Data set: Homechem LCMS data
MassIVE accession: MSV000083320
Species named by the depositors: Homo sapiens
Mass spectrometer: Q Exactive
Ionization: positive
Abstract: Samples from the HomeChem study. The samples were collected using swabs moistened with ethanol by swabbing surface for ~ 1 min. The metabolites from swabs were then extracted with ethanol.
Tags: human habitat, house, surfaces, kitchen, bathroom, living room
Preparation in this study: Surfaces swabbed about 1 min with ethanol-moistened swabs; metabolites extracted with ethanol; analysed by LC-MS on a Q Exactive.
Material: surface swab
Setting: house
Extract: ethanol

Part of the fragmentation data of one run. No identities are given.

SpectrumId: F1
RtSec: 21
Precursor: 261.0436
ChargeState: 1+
mz_values: [261.0453, 233.0507, 215.0401, 197.0294, 189.0245, 187.0452, 173.0296, 171.0502, 171.0140, 169.0346, 145.0346, 119.0190, 117.0397, 105.0033]
intensity_values: [10000, 4082, 7720, 1831, 2712, 5063, 4568, 1527, 3940, 9214, 7617, 1947, 2791, 2717]

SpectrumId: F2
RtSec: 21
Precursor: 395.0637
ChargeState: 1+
mz_values: [293.0356, 287.0253, 275.0608, 275.0251, 231.0352, 213.0244, 199.0450, 189.0243, 187.0452, 181.0347, 171.0500, 169.0346, 159.0502, 145.0346]
intensity_values: [1716, 3005, 2617, 8413, 4150, 2739, 2942, 2318, 9546, 2351, 1713, 10000, 1859, 4163]

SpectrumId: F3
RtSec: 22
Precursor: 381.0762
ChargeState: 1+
mz_values: [381.0790, 363.0602, 317.0528, 291.0383, 265.0596, 237.0277, 219.0174, 201.0066, 199.0276, 189.0071, 161.0120, 158.9965, 145.0346, 98.9754]
intensity_values: [10000, 1794, 975, 1361, 970, 1539, 1378, 1064, 1476, 1187, 1521, 978, 999, 1288]

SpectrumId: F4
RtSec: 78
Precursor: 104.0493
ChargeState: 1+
mz_values: [104.0495, 97.0078, 95.0492, 83.9028, 77.0388]
intensity_values: [10000, 241, 1304, 77, 108]

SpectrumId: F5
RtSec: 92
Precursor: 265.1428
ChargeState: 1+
mz_values: [265.1453, 247.1317, 203.1064, 201.1269, 187.1115, 175.1112, 175.0756, 173.0959, 161.0963, 159.1169, 147.0804, 135.0804, 119.0855, 105.0699]
intensity_values: [5283, 4321, 4670, 4763, 4844, 4678, 10000, 4502, 4468, 5923, 4353, 7275, 6699, 4373]

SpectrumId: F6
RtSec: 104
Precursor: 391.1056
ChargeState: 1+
mz_values: [273.0287, 269.0568, 255.0179, 249.0281, 231.0174, 213.0065, 195.0878, 189.0067, 163.0387, 161.0116, 149.0234, 145.0286, 143.0012, 138.0659]
intensity_values: [1603, 1830, 2350, 1359, 1001, 721, 10000, 781, 7441, 837, 6323, 1842, 930, 1099]

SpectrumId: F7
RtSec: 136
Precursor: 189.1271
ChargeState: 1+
mz_values: [189.1259, 174.1042, 171.1168, 161.0961, 159.1168, 156.0935, 147.1169, 147.0808, 145.1013, 143.0856, 131.0855, 119.0856, 105.0700, 86.0966]
intensity_values: [10000, 660, 5737, 688, 1006, 2441, 2384, 919, 1663, 713, 694, 1254, 711, 525]

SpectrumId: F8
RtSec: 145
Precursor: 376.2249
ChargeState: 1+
mz_values: [376.2223, 358.1309, 279.1709, 261.1588, 244.0833, 233.1649, 166.0866, 165.1023, 148.0756, 137.0592, 121.0885, 120.0810, 116.1065, 81.0335]
intensity_values: [6060, 253, 1246, 415, 750, 10000, 234, 322, 324, 237, 517, 283, 242, 471]

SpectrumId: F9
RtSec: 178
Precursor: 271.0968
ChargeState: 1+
mz_values: [242.0935, 221.0594, 211.0754, 193.0647, 183.0805, 181.0650, 169.0861, 165.0699, 155.0852, 153.0699, 133.1012, 123.0803, 109.1013, 91.0542]
intensity_values: [2031, 2027, 10000, 2924, 7921, 2210, 2051, 9014, 2708, 3262, 2852, 1765, 4862, 2927]

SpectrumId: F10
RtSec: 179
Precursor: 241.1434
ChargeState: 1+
mz_values: [223.1329, 183.1015, 165.0910, 149.0961, 138.0659, 137.0960, 123.0805, 121.1012, 109.0647, 107.0856, 99.0440, 95.0854, 95.0491, 93.0699]
intensity_values: [4372, 7087, 2856, 3174, 4252, 4131, 5497, 6748, 3550, 2995, 10000, 2814, 3020, 3923]

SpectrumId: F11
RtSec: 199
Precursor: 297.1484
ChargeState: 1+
mz_values: [279.1373, 237.0910, 223.0754, 211.0755, 199.0753, 175.1118, 133.1011, 133.0647, 131.0490, 107.0491, 105.0698, 99.0804, 99.0441, 81.0700]
intensity_values: [4468, 6875, 2216, 3342, 3000, 1760, 2098, 10000, 2844, 4646, 1913, 2045, 1626, 1783]

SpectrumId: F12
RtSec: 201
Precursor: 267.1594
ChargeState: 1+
mz_values: [267.1561, 249.1486, 231.1377, 209.1171, 191.1064, 145.1010, 125.0960, 123.0805, 109.0649, 107.0856, 99.0440, 95.0855, 93.0699, 85.0649]
intensity_values: [10000, 4248, 3274, 3796, 2252, 2446, 2449, 3101, 2318, 2681, 2290, 2242, 2524, 2212]
